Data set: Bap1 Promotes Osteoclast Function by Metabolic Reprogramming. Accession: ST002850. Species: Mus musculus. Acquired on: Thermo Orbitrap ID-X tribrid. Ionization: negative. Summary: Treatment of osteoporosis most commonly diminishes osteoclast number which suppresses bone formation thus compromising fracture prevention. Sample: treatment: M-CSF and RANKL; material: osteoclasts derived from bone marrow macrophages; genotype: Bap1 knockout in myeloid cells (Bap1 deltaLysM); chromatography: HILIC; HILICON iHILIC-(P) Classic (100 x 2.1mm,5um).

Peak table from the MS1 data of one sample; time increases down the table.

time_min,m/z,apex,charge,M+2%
7.43,312.366,1.5e3,-,-
7.43,172.098,1.4e3,-,-
7.43,453.019,1.2e3,-,-
7.43,277.129,1.2e3,-,-
7.43,151.061,1.2e3,-,-
7.46,130.087,2.4e4,-,-
7.46,363.048,1.2e4,-,-
7.46,126.905,1.2e4,-,-
7.46,460.028,9.8e3,-,-
7.46,202.120,8.2e3,-,-
7.46,289.116,7.9e3,-,-
7.46,362.064,5.1e3,-,-
7.46,285.132,3.5e3,-,-
7.46,130.041,3.1e3,-,-
7.46,440.028,3.0e3,-,-
7.46,362.067,2.9e3,-,-
7.46,154.051,1.8e3,-,-
7.46,90.513,1.8e3,-,-
7.46,296.123,1.7e3,-,-
7.46,160.061,1.5e3,-,-
7.46,152.035,1.3e3,-,-
7.46,372.118,1.2e3,-,-
7.49,180.522,1.9e4,-,-
7.49,384.033,1.8e4,1,-
7.49,126.905,1.2e4,-,-
7.49,88.004,1.0e4,-,-
7.49,725.113,9.2e3,-,-
7.49,469.053,8.7e3,2,-
7.49,725.103,6.7e3,-,-
7.49,282.084,3.2e3,-,-
7.49,482.011,2.9e3,-,-
7.49,184.002,2.7e3,-,-
7.49,138.056,2.2e3,-,-
7.49,90.514,2.1e3,-,-
7.49,406.014,1.9e3,-,-
7.49,201.113,1.7e3,-,-
7.49,83.014,1.3e3,-,-
7.49,254.221,1.2e3,-,-
7.53,91.030,1.7e4,-,-
7.53,121.041,1.5e4,-,-
7.53,93.001,1.4e4,-,-
7.53,111.020,9.7e3,-,-
7.53,93.019,3.2e3,-,-
7.53,94.993,1.7e3,-,-
7.53,386.016,1.6e3,-,-
7.53,117.038,1.4e3,-,-
7.53,243.124,1.3e3,-,-
7.56,154.965,7.9e3,-,-
7.56,96.985,2.3e3,-,-
7.56,134.866,1.5e3,-,-
7.56,259.119,1.2e3,-,-
7.59,270.029,1.9e4,1,-
7.59,194.906,1.7e4,-,-
7.59,87.009,1.3e4,-,-
7.59,154.947,6.3e3,-,-
7.59,138.970,5.5e3,-,-
7.59,195.906,2.3e3,-,-
7.59,206.067,1.8e3,-,-
7.59,536.072,1.6e3,-,-
7.59,143.916,1.3e3,-,-
7.62,156.946,9.7e3,-,-
7.62,102.020,8.1e3,-,-
7.62,241.060,2.9e3,-,-
7.62,272.883,2.0e3,-,-
7.62,440.134,1.8e3,-,-
7.62,219.562,1.8e3,-,-
7.62,918.338,1.5e3,-,-
7.62,145.041,1.4e3,-,-
7.62,74.026,1.3e3,-,-
7.62,174.937,1.2e3,-,-
7.65,129.019,2.5e4,1,-
7.65,80.965,8.2e3,-,-
7.65,85.030,8.0e3,-,-
7.65,111.009,5.9e3,-,-
7.65,586.055,4.0e3,-,-
7.65,173.013,1.5e3,-,-
7.65,92.034,1.4e3,-,-
7.65,315.001,1.3e3,-,-
7.65,490.062,1.3e3,-,-
7.68,89.025,3.2e4,-,-
7.68,390.982,7.2e3,-,-
7.68,200.994,6.5e3,-,-
7.68,424.977,5.1e3,-,-
7.68,586.061,3.8e3,-,-
7.72,312.008,1.1e4,-,-
7.72,186.965,8.0e3,-,-
7.72,210.034,6.5e3,-,-
7.72,209.976,2.5e3,-,-
7.72,275.088,2.1e3,-,-
7.72,389.985,1.6e3,-,-
7.72,179.020,1.4e3,-,-
7.75,210.972,9.7e3,-,-
7.75,200.965,6.3e3,-,-
7.75,652.174,4.3e3,1,-
7.75,110.970,3.6e3,-,-
7.75,665.209,3.1e3,-,-
7.75,243.895,2.2e3,-,-
7.75,100.934,2.2e3,-,-
7.75,132.995,2.0e3,-,-
7.75,178.983,2.0e3,-,-
7.78,300.039,1.4e4,1,-
7.78,288.950,8.8e3,-,-
7.78,243.062,7.0e3,-,-
7.78,261.073,6.7e3,-,-
7.78,171.910,5.5e3,-,-
7.78,645.587,2.4e3,2,-
7.78,868.298,2.4e3,-,-
7.78,196.938,1.9e3,-,-
7.78,287.953,1.9e3,-,-
7.78,188.913,1.8e3,-,-
7.78,246.037,1.2e3,-,-
7.81,78.959,1.5e4,-,-
7.81,262.953,1.2e4,-,-
7.81,489.056,1.2e4,2,-
7.81,190.036,8.7e3,-,-
7.81,111.020,7.7e3,-,-
7.81,99.926,7.3e3,-,-
7.81,468.561,5.6e3,2,-
7.81,203.104,5.1e3,-,-
7.81,198.954,3.4e3,-,-
7.81,868.287,3.4e3,-,-
7.81,270.940,3.1e3,-,-
7.81,166.957,2.3e3,-,-
7.81,94.993,1.9e3,-,-
7.81,366.927,1.3e3,-,-
7.84,116.928,2.8e4,-,-
7.84,100.986,1.6e4,-,-
7.84,194.906,1.6e4,-,-
7.84,113.036,7.5e3,-,-
7.84,247.058,5.6e3,-,-
7.84,149.047,2.2e3,-,-
7.84,272.883,2.1e3,-,-
7.84,159.031,1.7e3,-,-
7.87,338.066,1.6e4,1,-
7.87,527.958,9.4e3,1,-
7.87,263.476,5.8e3,-,-
7.87,194.936,5.1e3,-,-
7.87,426.022,4.9e3,-,-
7.87,252.491,4.3e3,-,-
7.87,117.929,2.9e3,-,-
7.87,587.980,2.8e3,-,-
7.87,90.971,2.0e3,-,-
7.87,103.999,1.9e3,-,-
7.87,134.916,1.8e3,-,-
7.87,645.087,1.7e3,-,-
7.87,196.895,1.3e3,-,-
7.87,135.971,1.2e3,-,-
7.87,392.903,1.2e3,-,-
7.91,216.909,1.4e4,-,-
7.91,121.041,1.3e4,-,-
7.91,194.926,1.3e4,-,-
7.91,97.959,1.1e4,-,-
7.91,196.932,5.0e3,-,-
7.91,195.927,4.3e3,-,-
7.91,134.894,3.3e3,-,-
7.91,196.885,3.2e3,-,-
7.91,603.959,3.0e3,-,-
7.91,336.859,2.2e3,-,-
7.91,303.131,1.6e3,-,-
7.94,196.923,3.0e4,-,-
7.94,174.937,2.2e4,-,-
7.94,118.942,2.1e4,-,-
7.94,184.986,5.3e3,-,-
7.94,282.953,4.8e3,-,-
7.94,79.957,3.4e3,-,-
7.94,95.952,2.9e3,-,-
7.94,156.927,2.6e3,-,-
7.94,218.944,1.9e3,-,-
7.94,143.915,1.4e3,-,-
7.94,254.009,1.4e3,-,-
7.94,216.919,1.4e3,-,-
7.94,384.983,1.2e3,-,-
7.97,309.507,1.4e4,2,-
7.97,252.915,8.9e3,-,-
7.97,665.217,4.7e3,-,-
7.97,180.942,1.5e3,-,-
7.97,175.937,1.2e3,-,-
8.00,402.011,3.9e4,1,-
8.00,588.077,1.7e4,1,-
8.00,270.926,9.1e3,-,-
8.00,260.125,2.9e3,-,-
8.00,691.185,2.8e3,-,-
8.00,242.115,1.8e3,-,-
8.00,764.042,1.8e3,-,-
8.00,158.934,1.4e3,-,-
8.00,322.045,1.3e3,-,-
8.03,742.062,2.3e4,1,-
8.03,634.072,5.2e3,2,-
8.03,457.539,2.1e3,-,-
8.06,488.564,5.9e3,-,-
8.06,118.030,2.2e3,-,-
8.10,289.068,2.9e4,-,-
8.10,123.902,2.9e4,-,-
8.10,261.073,2.3e4,-,-
8.10,121.041,1.7e4,1,-
8.10,100.986,1.7e4,-,-
8.10,80.965,1.1e4,-,-
8.10,199.170,4.9e3,-,-
8.10,112.999,3.5e3,-,-
8.10,214.833,3.0e3,-,-
